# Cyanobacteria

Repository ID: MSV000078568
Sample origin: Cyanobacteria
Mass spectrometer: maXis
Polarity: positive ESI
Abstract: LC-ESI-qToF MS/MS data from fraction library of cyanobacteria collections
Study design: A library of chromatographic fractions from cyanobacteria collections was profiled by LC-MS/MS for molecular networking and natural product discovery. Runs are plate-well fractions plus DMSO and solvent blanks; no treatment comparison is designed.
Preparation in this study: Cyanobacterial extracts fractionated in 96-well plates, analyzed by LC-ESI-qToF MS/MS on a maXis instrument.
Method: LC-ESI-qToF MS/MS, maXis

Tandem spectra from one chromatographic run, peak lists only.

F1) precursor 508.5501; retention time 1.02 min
```text
Mz 167.937 Int 60
Mz 215.924 Int 59
Mz 226.949 Int 53
Mz 256.264 Int 56
Mz 284.287 Int 65
Mz 316.230 Int 60
Mz 318.847 Int 59
Mz 341.181 Int 77
Mz 344.751 Int 53
Mz 508.544 Int 999
```

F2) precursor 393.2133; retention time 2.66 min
```text
Mz 149.022 Int 84
Mz 167.032 Int 121
Mz 195.036 Int 50
Mz 217.152 Int 60
Mz 246.810 Int 54
Mz 287.145 Int 56
Mz 315.063 Int 74
Mz 362.896 Int 60
Mz 372.272 Int 61
Mz 393.210 Int 999
```

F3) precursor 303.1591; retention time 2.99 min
```text
Mz 54.008 Int 66
Mz 190.106 Int 57
Mz 245.113 Int 107
Mz 250.813 Int 58
Mz 257.133 Int 107
Mz 262.024 Int 61
Mz 276.079 Int 57
Mz 286.179 Int 94
Mz 301.143 Int 208
Mz 303.155 Int 999
```

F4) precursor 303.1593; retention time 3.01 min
```text
Mz 111.085 Int 40
Mz 213.083 Int 47
Mz 215.065 Int 48
Mz 225.110 Int 45
Mz 227.103 Int 51
Mz 245.116 Int 121
Mz 286.183 Int 86
Mz 287.181 Int 58
Mz 301.141 Int 105
Mz 303.155 Int 999
```

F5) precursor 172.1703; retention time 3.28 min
```text
Mz 91.057 Int 90
Mz 107.082 Int 65
Mz 128.934 Int 70
Mz 130.159 Int 73
Mz 132.006 Int 104
Mz 144.035 Int 73
Mz 149.133 Int 75
Mz 160.070 Int 73
Mz 163.110 Int 150
Mz 172.168 Int 999
```

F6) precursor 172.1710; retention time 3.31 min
```text
Mz 95.011 Int 101
Mz 116.109 Int 82
Mz 127.007 Int 70
Mz 130.008 Int 72
Mz 130.156 Int 153
Mz 134.976 Int 74
Mz 147.026 Int 77
Mz 160.067 Int 96
Mz 164.119 Int 91
Mz 172.169 Int 999
```

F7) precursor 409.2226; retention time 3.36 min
```text
Mz 145.064 Int 284
Mz 217.078 Int 365
Mz 223.133 Int 398
Mz 248.875 Int 303
Mz 292.147 Int 298
Mz 307.144 Int 379
Mz 333.162 Int 327
Mz 361.176 Int 454
Mz 390.062 Int 379
Mz 407.200 Int 999
```

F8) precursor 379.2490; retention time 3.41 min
```text
Mz 106.073 Int 83
Mz 180.075 Int 85
Mz 195.070 Int 97
Mz 203.081 Int 81
Mz 204.151 Int 82
Mz 301.134 Int 228
Mz 337.183 Int 94
Mz 377.194 Int 116
Mz 377.234 Int 315
Mz 379.247 Int 999
```

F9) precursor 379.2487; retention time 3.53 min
```text
Mz 107.969 Int 77
Mz 121.069 Int 74
Mz 195.106 Int 74
Mz 250.120 Int 73
Mz 301.111 Int 82
Mz 305.177 Int 80
Mz 314.046 Int 82
Mz 343.183 Int 73
Mz 377.231 Int 398
Mz 379.246 Int 999
```

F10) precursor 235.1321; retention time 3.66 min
```text
Mz 106.075 Int 106
Mz 147.042 Int 115
Mz 149.095 Int 123
Mz 159.034 Int 100
Mz 167.072 Int 91
Mz 175.089 Int 143
Mz 187.081 Int 100
Mz 225.086 Int 93
Mz 233.047 Int 133
Mz 235.131 Int 999
```

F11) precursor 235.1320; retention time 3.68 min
```text
Mz 114.897 Int 75
Mz 129.067 Int 80
Mz 151.079 Int 79
Mz 167.036 Int 108
Mz 173.092 Int 101
Mz 196.085 Int 76
Mz 197.052 Int 75
Mz 217.102 Int 148
Mz 233.112 Int 91
Mz 235.130 Int 999
```

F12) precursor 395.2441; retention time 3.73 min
```text
Mz 207.098 Int 146
Mz 234.158 Int 111
Mz 235.130 Int 100
Mz 249.144 Int 88
Mz 302.176 Int 89
Mz 309.164 Int 136
Mz 347.180 Int 81
Mz 349.197 Int 279
Mz 393.223 Int 226
Mz 395.239 Int 999
```

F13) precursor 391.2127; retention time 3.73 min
```text
Mz 139.073 Int 220
Mz 201.092 Int 256
Mz 205.082 Int 260
Mz 227.229 Int 213
Mz 234.156 Int 203
Mz 321.230 Int 231
Mz 331.228 Int 274
Mz 347.182 Int 231
Mz 389.184 Int 242
Mz 391.210 Int 999
```

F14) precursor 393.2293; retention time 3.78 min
```text
Mz 205.082 Int 737
Mz 234.156 Int 447
Mz 235.133 Int 461
Mz 279.155 Int 299
Mz 347.186 Int 432
Mz 348.178 Int 361
Mz 349.198 Int 999
Mz 350.203 Int 287
Mz 376.223 Int 299
Mz 391.208 Int 432
```

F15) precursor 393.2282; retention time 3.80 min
```text
Mz 123.042 Int 174
Mz 149.023 Int 219
Mz 205.085 Int 277
Mz 234.159 Int 477
Mz 249.143 Int 261
Mz 305.168 Int 259
Mz 319.189 Int 183
Mz 347.185 Int 319
Mz 349.198 Int 999
Mz 391.210 Int 328
```

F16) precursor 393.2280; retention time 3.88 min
```text
Mz 111.045 Int 200
Mz 119.087 Int 262
Mz 205.082 Int 363
Mz 227.130 Int 223
Mz 234.156 Int 382
Mz 249.145 Int 361
Mz 311.156 Int 226
Mz 347.182 Int 999
Mz 375.213 Int 444
Mz 391.209 Int 961
```

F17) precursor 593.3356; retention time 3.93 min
```text
Mz 201.089 Int 105
Mz 247.125 Int 162
Mz 329.170 Int 182
Mz 345.155 Int 120
Mz 375.211 Int 138
Mz 415.219 Int 112
Mz 427.253 Int 162
Mz 461.249 Int 136
Mz 591.396 Int 101
Mz 593.328 Int 999
```

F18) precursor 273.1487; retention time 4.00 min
```text
Mz 151.114 Int 112
Mz 152.037 Int 120
Mz 178.963 Int 107
Mz 183.115 Int 164
Mz 195.103 Int 120
Mz 227.109 Int 120
Mz 229.126 Int 107
Mz 229.150 Int 120
Mz 271.130 Int 318
Mz 273.147 Int 999
```

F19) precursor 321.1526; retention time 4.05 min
```text
Mz 119.089 Int 253
Mz 145.104 Int 331
Mz 179.139 Int 230
Mz 191.104 Int 241
Mz 219.172 Int 999
Mz 241.155 Int 758
Mz 259.167 Int 253
Mz 277.173 Int 338
Mz 319.188 Int 293
Mz 319.225 Int 342
```

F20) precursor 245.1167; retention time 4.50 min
```text
Mz 101.063 Int 83
Mz 135.078 Int 91
Mz 149.094 Int 78
Mz 153.097 Int 83
Mz 183.087 Int 74
Mz 190.074 Int 99
Mz 201.993 Int 76
Mz 205.060 Int 125
Mz 243.178 Int 91
Mz 245.115 Int 999
```

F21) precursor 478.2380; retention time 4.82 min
```text
Mz 180.078 Int 59
Mz 198.958 Int 73
Mz 273.082 Int 71
Mz 302.698 Int 92
Mz 340.996 Int 61
Mz 353.038 Int 88
Mz 364.368 Int 75
Mz 371.162 Int 65
Mz 394.303 Int 77
Mz 478.234 Int 999
```

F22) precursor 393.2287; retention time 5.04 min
```text
Mz 205.083 Int 202
Mz 223.129 Int 112
Mz 235.130 Int 999
Mz 236.132 Int 217
Mz 289.175 Int 213
Mz 329.170 Int 151
Mz 347.182 Int 818
Mz 348.186 Int 137
Mz 359.217 Int 242
Mz 360.219 Int 85
```

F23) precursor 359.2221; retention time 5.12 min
```text
Mz 133.093 Int 150
Mz 189.775 Int 166
Mz 196.144 Int 140
Mz 288.923 Int 272
Mz 297.186 Int 150
Mz 316.198 Int 168
Mz 343.231 Int 145
Mz 357.148 Int 259
Mz 357.196 Int 176
Mz 359.217 Int 999
```

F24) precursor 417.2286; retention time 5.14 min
```text
Mz 179.066 Int 122
Mz 205.083 Int 124
Mz 207.100 Int 85
Mz 219.098 Int 999
Mz 220.102 Int 146
Mz 245.114 Int 281
Mz 249.110 Int 82
Mz 259.130 Int 170
Mz 313.178 Int 81
Mz 371.184 Int 313
```

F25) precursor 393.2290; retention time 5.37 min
```text
Mz 205.083 Int 332
Mz 234.158 Int 216
Mz 235.131 Int 274
Mz 249.144 Int 142
Mz 307.151 Int 276
Mz 329.172 Int 244
Mz 347.180 Int 653
Mz 348.189 Int 262
Mz 359.217 Int 999
Mz 360.221 Int 152
```

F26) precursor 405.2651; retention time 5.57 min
```text
Mz 257.188 Int 75
Mz 267.178 Int 77
Mz 274.150 Int 152
Mz 298.371 Int 75
Mz 303.179 Int 95
Mz 325.275 Int 82
Mz 338.242 Int 85
Mz 402.251 Int 104
Mz 403.247 Int 95
Mz 405.259 Int 999
```

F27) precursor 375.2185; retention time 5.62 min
```text
Mz 189.087 Int 515
Mz 223.131 Int 425
Mz 234.158 Int 861
Mz 235.131 Int 659
Mz 243.112 Int 308
Mz 248.133 Int 361
Mz 287.123 Int 399
Mz 291.155 Int 462
Mz 313.174 Int 638
Mz 373.194 Int 999
```

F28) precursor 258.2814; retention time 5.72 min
```text
Mz 171.948 Int 357
Mz 174.132 Int 318
Mz 177.937 Int 268
Mz 178.101 Int 290
Mz 205.125 Int 262
Mz 209.112 Int 279
Mz 210.132 Int 318
Mz 211.071 Int 268
Mz 256.258 Int 653
Mz 256.300 Int 999
```

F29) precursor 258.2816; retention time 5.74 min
```text
Mz 123.926 Int 52
Mz 172.798 Int 51
Mz 195.022 Int 52
Mz 208.187 Int 44
Mz 223.137 Int 43
Mz 227.097 Int 57
Mz 228.139 Int 43
Mz 256.267 Int 105
Mz 256.299 Int 97
Mz 258.279 Int 999
```

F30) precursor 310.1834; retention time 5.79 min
```text
Mz 157.099 Int 634
Mz 183.069 Int 536
Mz 185.004 Int 573
Mz 199.112 Int 573
Mz 201.080 Int 999
Mz 225.109 Int 512
Mz 229.068 Int 536
Mz 263.030 Int 743
Mz 263.165 Int 695
Mz 308.227 Int 646
```

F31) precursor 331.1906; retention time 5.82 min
```text
Mz 181.083 Int 122
Mz 192.109 Int 262
Mz 193.081 Int 595
Mz 232.146 Int 198
Mz 233.113 Int 999
Mz 234.118 Int 245
Mz 273.145 Int 312
Mz 274.144 Int 159
Mz 329.178 Int 178
Mz 331.188 Int 262
```

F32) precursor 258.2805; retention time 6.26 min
```text
Mz 150.127 Int 60
Mz 151.011 Int 63
Mz 168.934 Int 77
Mz 196.892 Int 74
Mz 216.899 Int 89
Mz 240.263 Int 60
Mz 243.106 Int 57
Mz 256.260 Int 52
Mz 258.277 Int 999
```

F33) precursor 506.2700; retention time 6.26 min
```text
Mz 138.091 Int 999
Mz 164.104 Int 897
Mz 228.824 Int 641
Mz 304.842 Int 615
Mz 405.856 Int 705
Mz 429.242 Int 820
Mz 434.244 Int 986
Mz 437.237 Int 909
Mz 482.053 Int 653
Mz 491.167 Int 615
```

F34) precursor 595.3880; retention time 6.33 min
```text
Mz 143.074 Int 21
Mz 235.129 Int 20
Mz 314.968 Int 19
Mz 357.198 Int 19
Mz 456.864 Int 19
Mz 490.983 Int 19
Mz 543.737 Int 19
Mz 577.263 Int 20
Mz 592.424 Int 20
Mz 595.384 Int 999
```

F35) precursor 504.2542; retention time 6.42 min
```text
Mz 125.059 Int 750
Mz 177.107 Int 779
Mz 215.089 Int 779
Mz 231.191 Int 661
Mz 232.091 Int 720
Mz 243.129 Int 764
Mz 312.359 Int 720
Mz 412.887 Int 823
Mz 421.955 Int 808
Mz 485.348 Int 999
```

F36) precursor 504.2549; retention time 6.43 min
```text
Mz 165.093 Int 421
Mz 209.115 Int 371
Mz 221.132 Int 400
Mz 232.124 Int 628
Mz 248.125 Int 364
Mz 359.209 Int 500
Mz 412.810 Int 385
Mz 485.344 Int 999
Mz 493.291 Int 428
Mz 502.374 Int 649
```

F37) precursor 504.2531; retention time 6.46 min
```text
Mz 217.095 Int 175
Mz 247.213 Int 171
Mz 277.010 Int 205
Mz 288.907 Int 186
Mz 321.071 Int 190
Mz 327.933 Int 179
Mz 383.954 Int 171
Mz 485.343 Int 339
Mz 502.256 Int 179
Mz 504.246 Int 999
```

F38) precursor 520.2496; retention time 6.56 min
```text
Mz 289.179 Int 440
Mz 295.802 Int 417
Mz 351.048 Int 433
Mz 363.841 Int 409
Mz 428.204 Int 440
Mz 441.296 Int 590
Mz 445.223 Int 488
Mz 478.790 Int 417
Mz 498.499 Int 409
Mz 517.368 Int 999
```

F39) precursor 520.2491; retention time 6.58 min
```text
Mz 243.094 Int 782
Mz 372.821 Int 815
Mz 384.185 Int 749
Mz 390.110 Int 815
Mz 398.222 Int 882
Mz 440.231 Int 749
Mz 485.801 Int 882
Mz 494.831 Int 766
Mz 501.258 Int 999
Mz 518.369 Int 815
```

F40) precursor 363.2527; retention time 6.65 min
```text
Mz 138.139 Int 612
Mz 147.996 Int 526
Mz 158.965 Int 655
Mz 294.903 Int 612
Mz 305.162 Int 612
Mz 307.890 Int 698
Mz 318.030 Int 623
Mz 325.211 Int 526
Mz 361.162 Int 612
Mz 361.230 Int 999
```

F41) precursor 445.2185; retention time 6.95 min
```text
Mz 147.080 Int 48
Mz 249.086 Int 91
Mz 324.914 Int 50
Mz 325.115 Int 81
Mz 340.144 Int 999
Mz 341.147 Int 345
Mz 342.153 Int 97
Mz 356.083 Int 48
Mz 387.172 Int 49
Mz 431.328 Int 46
```

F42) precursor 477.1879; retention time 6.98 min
```text
Mz 155.093 Int 68
Mz 157.015 Int 68
Mz 315.664 Int 64
Mz 341.116 Int 96
Mz 355.107 Int 409
Mz 356.113 Int 170
Mz 357.108 Int 78
Mz 444.184 Int 999
Mz 445.186 Int 354
Mz 477.182 Int 149
```

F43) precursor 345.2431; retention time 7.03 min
```text
Mz 80.068 Int 30
Mz 119.091 Int 23
Mz 233.159 Int 24
Mz 267.156 Int 22
Mz 316.159 Int 25
Mz 322.994 Int 21
Mz 325.186 Int 21
Mz 327.209 Int 57
Mz 343.230 Int 40
Mz 345.240 Int 999
```

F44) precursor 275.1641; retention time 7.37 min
```text
Mz 119.083 Int 207
Mz 149.092 Int 189
Mz 159.114 Int 131
Mz 161.136 Int 129
Mz 165.138 Int 117
Mz 211.157 Int 115
Mz 257.185 Int 226
Mz 273.105 Int 205
Mz 273.164 Int 298
Mz 275.160 Int 999
```

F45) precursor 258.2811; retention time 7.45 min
```text
Mz 131.083 Int 66
Mz 186.920 Int 61
Mz 199.093 Int 67
Mz 207.180 Int 60
Mz 211.137 Int 69
Mz 215.153 Int 64
Mz 231.088 Int 67
Mz 231.888 Int 71
Mz 256.281 Int 74
Mz 258.278 Int 999
```

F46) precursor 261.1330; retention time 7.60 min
```text
Mz 47.954 Int 55
Mz 120.101 Int 46
Mz 134.046 Int 42
Mz 182.963 Int 45
Mz 203.038 Int 43
Mz 218.135 Int 46
Mz 228.133 Int 48
Mz 259.081 Int 96
Mz 259.279 Int 107
Mz 261.130 Int 999
```

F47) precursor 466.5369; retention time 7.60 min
```text
Mz 262.927 Int 86
Mz 324.150 Int 133
Mz 327.927 Int 90
Mz 387.247 Int 120
Mz 388.246 Int 88
Mz 423.170 Int 97
Mz 463.185 Int 88
Mz 463.783 Int 155
Mz 464.306 Int 174
Mz 466.532 Int 999
```

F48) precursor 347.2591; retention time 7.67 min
```text
Mz 118.066 Int 13
Mz 162.818 Int 15
Mz 183.060 Int 13
Mz 245.009 Int 13
Mz 291.097 Int 13
Mz 324.727 Int 13
Mz 345.151 Int 26
Mz 345.193 Int 15
Mz 345.347 Int 13
Mz 347.255 Int 999
```

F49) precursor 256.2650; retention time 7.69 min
```text
Mz 95.083 Int 27
Mz 144.135 Int 28
Mz 146.109 Int 28
Mz 169.126 Int 28
Mz 183.893 Int 27
Mz 195.139 Int 46
Mz 195.840 Int 36
Mz 214.118 Int 28
Mz 254.254 Int 50
Mz 256.264 Int 999
```

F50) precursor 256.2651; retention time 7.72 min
```text
Mz 102.090 Int 34
Mz 151.099 Int 35
Mz 152.150 Int 36
Mz 159.142 Int 39
Mz 171.042 Int 34
Mz 174.942 Int 33
Mz 191.021 Int 37
Mz 205.114 Int 33
Mz 240.269 Int 34
Mz 256.265 Int 999
```

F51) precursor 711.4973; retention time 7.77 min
```text
Mz 172.115 Int 73
Mz 220.936 Int 73
Mz 223.146 Int 94
Mz 367.240 Int 999
Mz 368.236 Int 231
Mz 369.239 Int 127
Mz 451.805 Int 73
Mz 484.152 Int 73
Mz 664.088 Int 74
Mz 711.492 Int 113
```

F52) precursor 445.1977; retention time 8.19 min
```text
Mz 149.024 Int 509
Mz 226.950 Int 999
Mz 247.875 Int 462
Mz 334.036 Int 500
Mz 364.233 Int 462
Mz 441.778 Int 528
Mz 442.308 Int 500
Mz 443.260 Int 603
Mz 443.305 Int 989
Mz 443.520 Int 443
```

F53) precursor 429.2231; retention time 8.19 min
```text
Mz 232.102 Int 47
Mz 293.067 Int 60
Mz 362.927 Int 97
Mz 371.259 Int 51
Mz 385.195 Int 51
Mz 386.214 Int 51
Mz 415.245 Int 56
Mz 426.224 Int 49
Mz 427.296 Int 130
Mz 429.219 Int 999
```

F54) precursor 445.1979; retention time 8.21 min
```text
Mz 193.090 Int 999
Mz 194.140 Int 824
Mz 218.138 Int 911
Mz 313.151 Int 824
Mz 357.375 Int 841
Mz 376.929 Int 806
Mz 384.187 Int 788
Mz 405.961 Int 754
Mz 409.241 Int 841
Mz 409.977 Int 683
```

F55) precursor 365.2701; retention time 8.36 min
```text
Mz 110.032 Int 77
Mz 149.091 Int 229
Mz 221.152 Int 130
Mz 222.158 Int 258
Mz 237.148 Int 92
Mz 263.161 Int 835
Mz 264.164 Int 152
Mz 347.253 Int 193
Mz 348.250 Int 125
Mz 365.266 Int 999
```

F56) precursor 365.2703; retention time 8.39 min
```text
Mz 149.094 Int 118
Mz 179.101 Int 51
Mz 222.158 Int 56
Mz 251.163 Int 52
Mz 263.161 Int 999
Mz 264.168 Int 163
Mz 291.194 Int 117
Mz 347.255 Int 68
Mz 348.257 Int 71
Mz 363.159 Int 123
```

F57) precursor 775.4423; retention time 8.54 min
```text
Mz 156.136 Int 13
Mz 243.072 Int 11
Mz 399.211 Int 999
Mz 400.214 Int 215
Mz 401.210 Int 104
Mz 402.210 Int 24
```

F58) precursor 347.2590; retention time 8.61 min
```text
Mz 235.958 Int 26
Mz 253.208 Int 25
Mz 256.876 Int 26
Mz 282.122 Int 28
Mz 286.316 Int 30
Mz 303.229 Int 31
Mz 345.083 Int 34
Mz 345.149 Int 27
Mz 345.662 Int 28
Mz 347.256 Int 999
```

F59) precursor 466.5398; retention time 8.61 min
```text
Mz 171.062 Int 298
Mz 242.285 Int 658
Mz 262.926 Int 316
Mz 313.288 Int 261
Mz 351.205 Int 279
Mz 409.223 Int 323
Mz 433.782 Int 273
Mz 463.781 Int 999
Mz 464.335 Int 261
Mz 464.776 Int 335
```

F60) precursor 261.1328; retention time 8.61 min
```text
Mz 139.046 Int 58
Mz 175.118 Int 76
Mz 192.905 Int 72
Mz 223.128 Int 79
Mz 235.203 Int 65
Mz 258.272 Int 47
Mz 259.079 Int 72
Mz 259.114 Int 51
Mz 259.285 Int 141
Mz 261.131 Int 999
```

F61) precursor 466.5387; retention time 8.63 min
```text
Mz 265.957 Int 56
Mz 270.313 Int 66
Mz 283.956 Int 42
Mz 382.096 Int 47
Mz 404.946 Int 45
Mz 429.217 Int 44
Mz 430.087 Int 40
Mz 463.778 Int 161
Mz 464.283 Int 68
Mz 466.533 Int 999
```

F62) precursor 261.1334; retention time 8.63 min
```text
Mz 128.954 Int 84
Mz 258.277 Int 62
Mz 259.082 Int 103
Mz 259.117 Int 64
Mz 259.209 Int 54
Mz 261.130 Int 999
```

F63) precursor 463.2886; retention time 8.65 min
```text
Mz 214.907 Int 681
Mz 226.951 Int 999
Mz 257.951 Int 681
Mz 286.841 Int 590
Mz 331.189 Int 605
Mz 389.206 Int 757
Mz 419.186 Int 590
Mz 421.206 Int 575
Mz 447.261 Int 681
Mz 461.355 Int 893
```

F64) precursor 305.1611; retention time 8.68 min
```text
Mz 107.971 Int 607
Mz 129.967 Int 632
Mz 141.962 Int 620
Mz 144.078 Int 582
Mz 247.116 Int 594
Mz 275.125 Int 658
Mz 287.101 Int 607
Mz 293.281 Int 607
Mz 299.838 Int 695
Mz 303.125 Int 999
```

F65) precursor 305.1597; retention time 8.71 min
```text
Mz 107.070 Int 82
Mz 107.086 Int 64
Mz 200.099 Int 90
Mz 257.041 Int 88
Mz 265.122 Int 78
Mz 302.217 Int 76
Mz 303.104 Int 115
Mz 303.191 Int 64
Mz 303.238 Int 99
Mz 305.156 Int 999
```

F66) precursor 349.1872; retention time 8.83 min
```text
Mz 149.019 Int 666
Mz 150.847 Int 999
Mz 176.962 Int 651
Mz 261.146 Int 848
Mz 264.880 Int 651
Mz 265.862 Int 712
Mz 278.884 Int 636
Mz 287.314 Int 863
Mz 306.028 Int 666
Mz 347.132 Int 772
```

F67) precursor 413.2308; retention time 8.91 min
```text
Mz 199.076 Int 29
Mz 220.933 Int 24
Mz 343.231 Int 24
Mz 353.262 Int 28
Mz 357.295 Int 24
Mz 367.243 Int 24
Mz 370.871 Int 26
Mz 380.201 Int 30
Mz 411.194 Int 36
Mz 413.225 Int 999
```

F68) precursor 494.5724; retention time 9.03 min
```text
Mz 226.948 Int 119
Mz 232.124 Int 50
Mz 265.145 Int 47
Mz 288.925 Int 82
Mz 316.194 Int 52
Mz 340.361 Int 54
Mz 430.790 Int 45
Mz 492.302 Int 45
Mz 492.542 Int 46
Mz 494.566 Int 999
```

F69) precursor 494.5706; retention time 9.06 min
```text
Mz 158.965 Int 607
Mz 226.945 Int 582
Mz 242.277 Int 607
Mz 243.298 Int 759
Mz 245.049 Int 519
Mz 270.320 Int 999
Mz 288.923 Int 733
Mz 292.698 Int 556
Mz 463.776 Int 531
Mz 491.290 Int 544
```

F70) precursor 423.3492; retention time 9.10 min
```text
Mz 158.966 Int 41
Mz 230.157 Int 41
Mz 282.867 Int 33
Mz 288.925 Int 49
Mz 292.900 Int 43
Mz 337.138 Int 34
Mz 389.277 Int 39
Mz 407.345 Int 36
Mz 421.318 Int 34
Mz 423.344 Int 999
```

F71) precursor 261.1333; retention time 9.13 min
```text
Mz 130.999 Int 60
Mz 171.998 Int 72
Mz 194.128 Int 63
Mz 212.856 Int 60
Mz 217.148 Int 87
Mz 259.075 Int 134
Mz 259.116 Int 54
Mz 259.278 Int 113
Mz 261.130 Int 999
```

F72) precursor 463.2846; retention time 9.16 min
```text
Mz 242.282 Int 999
Mz 259.944 Int 698
Mz 275.168 Int 825
Mz 324.816 Int 603
Mz 357.152 Int 984
Mz 365.940 Int 650
Mz 397.226 Int 650
Mz 425.835 Int 745
Mz 460.307 Int 666
Mz 461.242 Int 666
```

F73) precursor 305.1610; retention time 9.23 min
```text
Mz 113.056 Int 34
Mz 198.044 Int 38
Mz 252.158 Int 39
Mz 257.029 Int 38
Mz 258.067 Int 48
Mz 261.110 Int 37
Mz 264.239 Int 38
Mz 303.106 Int 115
Mz 303.198 Int 39
Mz 305.157 Int 999
```

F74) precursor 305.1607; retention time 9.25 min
```text
Mz 118.961 Int 58
Mz 158.959 Int 54
Mz 172.087 Int 54
Mz 176.084 Int 57
Mz 262.865 Int 56
Mz 285.175 Int 54
Mz 303.100 Int 98
Mz 303.114 Int 62
Mz 303.224 Int 90
Mz 305.157 Int 999
```

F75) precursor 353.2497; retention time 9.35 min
```text
Mz 101.043 Int 999
Mz 109.101 Int 536
Mz 143.031 Int 548
Mz 285.262 Int 512
Mz 286.969 Int 512
Mz 288.225 Int 560
Mz 289.117 Int 560
Mz 311.132 Int 524
Mz 331.305 Int 999
Mz 350.194 Int 670
```

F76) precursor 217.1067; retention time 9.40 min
```text
Mz 99.872 Int 39
Mz 144.075 Int 39
Mz 157.100 Int 49
Mz 185.137 Int 53
Mz 215.083 Int 36
Mz 215.124 Int 131
Mz 217.105 Int 999
```

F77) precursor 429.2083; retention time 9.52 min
```text
Mz 158.963 Int 51
Mz 172.113 Int 40
Mz 218.103 Int 913
Mz 219.106 Int 85
Mz 220.100 Int 47
Mz 226.951 Int 158
Mz 259.087 Int 34
Mz 385.232 Int 36
Mz 397.229 Int 57
Mz 429.202 Int 999
```

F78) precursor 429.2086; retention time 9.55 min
```text
Mz 172.112 Int 136
Mz 218.101 Int 999
Mz 219.106 Int 222
Mz 220.100 Int 81
Mz 224.959 Int 80
Mz 226.949 Int 550
Mz 311.307 Int 70
Mz 397.239 Int 111
Mz 427.249 Int 138
Mz 427.305 Int 81
```

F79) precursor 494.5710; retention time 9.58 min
```text
Mz 105.071 Int 315
Mz 158.966 Int 315
Mz 159.066 Int 342
Mz 226.947 Int 999
Mz 240.920 Int 342
Mz 242.283 Int 329
Mz 294.953 Int 308
Mz 323.240 Int 376
Mz 356.904 Int 342
Mz 492.549 Int 744
```

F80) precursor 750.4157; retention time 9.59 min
```text
Mz 197.974 Int 73
Mz 406.955 Int 77
Mz 418.726 Int 75
Mz 600.764 Int 76
Mz 655.316 Int 106
Mz 709.376 Int 999
Mz 710.380 Int 620
Mz 711.375 Int 611
Mz 712.376 Int 145
Mz 746.855 Int 77
```

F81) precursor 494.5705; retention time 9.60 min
```text
Mz 226.950 Int 999
Mz 242.289 Int 292
Mz 269.865 Int 280
Mz 271.325 Int 317
Mz 288.922 Int 433
Mz 424.952 Int 286
Mz 464.269 Int 378
Mz 491.291 Int 414
Mz 492.549 Int 780
Mz 492.800 Int 335
```

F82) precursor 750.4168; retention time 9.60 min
```text
Mz 226.948 Int 134
Mz 349.312 Int 82
Mz 479.879 Int 75
Mz 693.358 Int 94
Mz 709.380 Int 999
Mz 710.386 Int 304
Mz 711.377 Int 579
Mz 712.380 Int 203
Mz 712.447 Int 71
Mz 748.490 Int 75
```

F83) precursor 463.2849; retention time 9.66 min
```text
Mz 173.007 Int 299
Mz 183.124 Int 299
Mz 215.103 Int 247
Mz 238.972 Int 253
Mz 242.272 Int 258
Mz 254.870 Int 230
Mz 265.969 Int 258
Mz 327.188 Int 241
Mz 460.383 Int 230
Mz 463.280 Int 999
```

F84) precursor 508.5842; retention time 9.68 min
```text
Mz 96.001 Int 76
Mz 173.801 Int 87
Mz 214.109 Int 84
Mz 256.269 Int 106
Mz 257.267 Int 76
Mz 376.403 Int 101
Mz 390.055 Int 74
Mz 441.303 Int 82
Mz 466.725 Int 87
Mz 508.578 Int 999
```

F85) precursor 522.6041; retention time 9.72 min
```text
Mz 129.056 Int 423
Mz 252.878 Int 291
Mz 265.174 Int 319
Mz 277.189 Int 291
Mz 306.885 Int 354
Mz 320.861 Int 298
Mz 388.868 Int 319
Mz 485.280 Int 340
Mz 503.320 Int 368
Mz 520.579 Int 999
```

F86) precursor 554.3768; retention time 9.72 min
```text
Mz 133.089 Int 97
Mz 144.078 Int 107
Mz 231.085 Int 95
Mz 335.181 Int 95
Mz 449.246 Int 92
Mz 551.307 Int 95
Mz 551.356 Int 354
Mz 551.896 Int 193
Mz 552.365 Int 236
Mz 554.371 Int 999
```

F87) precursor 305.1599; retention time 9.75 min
```text
Mz 114.063 Int 42
Mz 184.028 Int 32
Mz 194.917 Int 35
Mz 212.235 Int 36
Mz 238.917 Int 42
Mz 269.078 Int 32
Mz 292.923 Int 33
Mz 303.106 Int 45
Mz 303.142 Int 92
Mz 305.157 Int 999
```

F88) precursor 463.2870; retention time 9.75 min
```text
Mz 184.890 Int 852
Mz 195.876 Int 750
Mz 217.154 Int 646
Mz 226.952 Int 646
Mz 252.195 Int 691
Mz 393.202 Int 999
Mz 426.250 Int 705
Mz 435.363 Int 661
Mz 461.101 Int 646
Mz 461.366 Int 764
```

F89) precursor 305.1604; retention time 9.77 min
```text
Mz 170.960 Int 32
Mz 201.871 Int 33
Mz 223.904 Int 33
Mz 231.088 Int 40
Mz 235.025 Int 36
Mz 262.114 Int 32
Mz 287.104 Int 36
Mz 301.128 Int 33
Mz 303.131 Int 70
Mz 305.156 Int 999
```

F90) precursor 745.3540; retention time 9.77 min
```text
Mz 195.002 Int 168
Mz 200.950 Int 148
Mz 226.951 Int 174
Mz 430.906 Int 132
Mz 640.271 Int 574
Mz 641.270 Int 541
Mz 642.271 Int 217
Mz 709.380 Int 999
Mz 743.468 Int 177
Mz 745.345 Int 190
```

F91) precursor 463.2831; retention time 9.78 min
```text
Mz 158.969 Int 617
Mz 172.994 Int 555
Mz 226.955 Int 777
Mz 338.169 Int 555
Mz 393.087 Int 543
Mz 393.205 Int 999
Mz 425.687 Int 555
Mz 452.212 Int 703
Mz 460.310 Int 666
Mz 461.158 Int 592
```

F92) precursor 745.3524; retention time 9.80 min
```text
Mz 195.001 Int 95
Mz 480.538 Int 59
Mz 529.553 Int 61
Mz 613.342 Int 60
Mz 640.271 Int 999
Mz 641.278 Int 772
Mz 642.275 Int 236
Mz 643.267 Int 174
Mz 709.381 Int 827
Mz 743.481 Int 116
```

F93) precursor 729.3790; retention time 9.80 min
```text
Mz 252.872 Int 136
Mz 277.116 Int 87
Mz 520.247 Int 84
Mz 533.252 Int 84
Mz 592.800 Int 102
Mz 624.298 Int 999
Mz 625.302 Int 355
Mz 626.304 Int 322
Mz 627.324 Int 162
Mz 727.452 Int 503
```

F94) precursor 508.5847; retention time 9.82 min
```text
Mz 166.080 Int 63
Mz 232.039 Int 69
Mz 256.271 Int 72
Mz 289.186 Int 72
Mz 304.974 Int 72
Mz 326.343 Int 72
Mz 342.194 Int 79
Mz 427.204 Int 62
Mz 437.237 Int 195
Mz 508.580 Int 999
```

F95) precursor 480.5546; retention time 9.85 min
```text
Mz 116.993 Int 57
Mz 188.100 Int 63
Mz 198.986 Int 59
Mz 226.953 Int 73
Mz 301.916 Int 62
Mz 345.269 Int 59
Mz 346.880 Int 72
Mz 413.273 Int 204
Mz 465.140 Int 61
Mz 480.548 Int 999
```

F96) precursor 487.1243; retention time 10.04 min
```text
Mz 116.052 Int 242
Mz 117.059 Int 54
Mz 172.114 Int 999
Mz 173.117 Int 96
Mz 174.111 Int 75
Mz 372.678 Int 61
Mz 439.132 Int 86
Mz 440.134 Int 89
Mz 485.103 Int 55
Mz 485.285 Int 185
```

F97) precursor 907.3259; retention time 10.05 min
```text
Mz 116.052 Int 193
Mz 172.115 Int 777
Mz 173.122 Int 149
Mz 226.953 Int 388
Mz 439.128 Int 201
Mz 441.132 Int 268
Mz 485.118 Int 999
Mz 486.121 Int 291
Mz 487.120 Int 758
Mz 489.114 Int 228
```

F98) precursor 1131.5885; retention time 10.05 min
```text
Mz 172.115 Int 999
Mz 218.098 Int 111
Mz 226.950 Int 220
Mz 439.128 Int 215
Mz 442.138 Int 85
Mz 485.121 Int 790
Mz 486.124 Int 161
Mz 487.118 Int 559
Mz 488.119 Int 193
Mz 489.115 Int 88
```

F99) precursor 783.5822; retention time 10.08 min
```text
Mz 301.140 Int 134
Mz 301.173 Int 61
Mz 355.882 Int 69
Mz 393.298 Int 999
Mz 393.384 Int 63
Mz 394.302 Int 229
Mz 399.203 Int 65
Mz 413.264 Int 649
Mz 414.270 Int 100
Mz 583.884 Int 68
```

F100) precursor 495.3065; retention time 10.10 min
```text
Mz 158.961 Int 40
Mz 226.950 Int 68
Mz 288.922 Int 29
Mz 362.931 Int 40
Mz 413.270 Int 39
Mz 415.264 Int 36
Mz 492.552 Int 53
Mz 492.801 Int 28
Mz 493.555 Int 44
Mz 495.300 Int 999
```

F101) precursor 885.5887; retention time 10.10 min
```text
Mz 226.951 Int 34
Mz 413.266 Int 477
Mz 414.269 Int 137
Mz 415.276 Int 31
Mz 494.565 Int 134
Mz 495.299 Int 999
Mz 495.565 Int 89
Mz 496.302 Int 330
Mz 497.303 Int 43
Mz 885.578 Int 78
```

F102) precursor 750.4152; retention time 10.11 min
```text
Mz 158.968 Int 38
Mz 226.952 Int 40
Mz 413.266 Int 41
Mz 414.270 Int 34
Mz 693.355 Int 44
Mz 709.379 Int 999
Mz 710.385 Int 490
Mz 711.380 Int 563
Mz 712.385 Int 195
Mz 713.389 Int 52
```

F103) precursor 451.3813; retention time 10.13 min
```text
Mz 123.136 Int 68
Mz 226.947 Int 60
Mz 273.066 Int 67
Mz 279.890 Int 61
Mz 337.855 Int 79
Mz 367.217 Int 60
Mz 412.208 Int 70
Mz 413.266 Int 480
Mz 414.264 Int 115
Mz 451.376 Int 999
```

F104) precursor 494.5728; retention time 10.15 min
```text
Mz 108.081 Int 438
Mz 156.076 Int 438
Mz 213.018 Int 517
Mz 226.946 Int 999
Mz 242.285 Int 526
Mz 274.792 Int 464
Mz 453.791 Int 412
Mz 492.315 Int 482
Mz 492.550 Int 692
Mz 492.801 Int 438
```

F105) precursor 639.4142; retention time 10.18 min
```text
Mz 184.885 Int 81
Mz 226.947 Int 185
Mz 295.870 Int 87
Mz 352.888 Int 82
Mz 362.922 Int 105
Mz 364.935 Int 87
Mz 431.914 Int 84
Mz 569.305 Int 124
Mz 570.329 Int 97
Mz 639.409 Int 999
```

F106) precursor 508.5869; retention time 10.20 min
```text
Mz 257.272 Int 999
Mz 284.335 Int 757
Mz 285.326 Int 935
Mz 331.160 Int 725
Mz 343.083 Int 725
Mz 368.139 Int 822
Mz 369.152 Int 725
Mz 437.820 Int 757
Mz 441.170 Int 822
Mz 499.298 Int 854
```

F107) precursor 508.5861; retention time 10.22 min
```text
Mz 173.075 Int 65
Mz 226.955 Int 62
Mz 257.303 Int 87
Mz 271.309 Int 65
Mz 288.921 Int 83
Mz 306.893 Int 64
Mz 456.845 Int 64
Mz 471.790 Int 73
Mz 506.562 Int 81
Mz 508.579 Int 999
```

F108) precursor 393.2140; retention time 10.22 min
```text
Mz 129.987 Int 450
Mz 149.023 Int 999
Mz 167.028 Int 387
Mz 172.116 Int 522
Mz 254.917 Int 441
Mz 288.119 Int 495
Mz 295.056 Int 405
Mz 349.271 Int 531
Mz 391.188 Int 423
Mz 391.274 Int 405
```

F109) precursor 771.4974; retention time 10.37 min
```text
Mz 158.963 Int 219
Mz 226.950 Int 369
Mz 294.942 Int 179
Mz 430.907 Int 150
Mz 488.261 Int 150
Mz 498.901 Int 154
Mz 566.886 Int 201
Mz 634.864 Int 171
Mz 767.558 Int 136
Mz 771.486 Int 999
```

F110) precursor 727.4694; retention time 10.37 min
```text
Mz 226.951 Int 999
Mz 252.873 Int 632
Mz 388.857 Int 572
Mz 429.169 Int 435
Mz 433.314 Int 435
Mz 524.825 Int 529
Mz 592.814 Int 768
Mz 594.911 Int 564
Mz 662.772 Int 453
Mz 685.440 Int 965
```

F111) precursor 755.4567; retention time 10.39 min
```text
Mz 694.346 Int 34
Mz 695.348 Int 89
Mz 696.351 Int 48
Mz 710.382 Int 442
Mz 711.380 Int 999
Mz 712.382 Int 604
Mz 713.387 Int 188
Mz 714.393 Int 44
Mz 753.407 Int 40
Mz 755.463 Int 50
```

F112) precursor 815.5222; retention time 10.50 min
```text
Mz 226.949 Int 999
Mz 270.974 Int 728
Mz 274.188 Int 364
Mz 336.925 Int 333
Mz 337.846 Int 333
Mz 395.288 Int 308
Mz 427.280 Int 339
Mz 460.788 Int 327
Mz 473.820 Int 321
Mz 524.818 Int 308
```

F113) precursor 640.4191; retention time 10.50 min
```text
Mz 145.186 Int 863
Mz 226.952 Int 589
Mz 230.117 Int 602
Mz 304.977 Int 780
Mz 316.933 Int 589
Mz 347.191 Int 876
Mz 372.820 Int 616
Mz 554.273 Int 753
Mz 569.318 Int 986
Mz 638.394 Int 999
```

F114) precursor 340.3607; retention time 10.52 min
```text
Mz 103.041 Int 31
Mz 153.151 Int 31
Mz 204.956 Int 37
Mz 297.879 Int 39
Mz 338.334 Int 28
Mz 340.357 Int 999
```

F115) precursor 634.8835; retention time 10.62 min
```text
Mz 158.962 Int 263
Mz 175.108 Int 111
Mz 226.949 Int 897
Mz 323.283 Int 113
Mz 362.926 Int 720
Mz 363.930 Int 128
Mz 430.911 Int 999
Mz 431.985 Int 105
Mz 498.899 Int 118
Mz 569.316 Int 140
```

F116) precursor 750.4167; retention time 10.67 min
```text
Mz 693.347 Int 33
Mz 694.358 Int 12
Mz 709.382 Int 999
Mz 710.385 Int 458
Mz 711.381 Int 481
Mz 712.382 Int 186
Mz 713.383 Int 36
Mz 750.408 Int 21
```

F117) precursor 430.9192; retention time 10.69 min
```text
Mz 158.962 Int 136
Mz 226.949 Int 999
Mz 227.954 Int 59
Mz 228.952 Int 38
Mz 294.939 Int 35
Mz 362.923 Int 38
Mz 428.236 Int 62
Mz 429.167 Int 58
Mz 429.250 Int 37
Mz 429.319 Int 132
```

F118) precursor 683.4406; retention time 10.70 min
```text
Mz 158.961 Int 228
Mz 226.947 Int 146
Mz 242.932 Int 107
Mz 263.129 Int 157
Mz 362.922 Int 111
Mz 613.329 Int 111
Mz 640.268 Int 249
Mz 641.272 Int 112
Mz 681.465 Int 104
Mz 683.431 Int 999
```
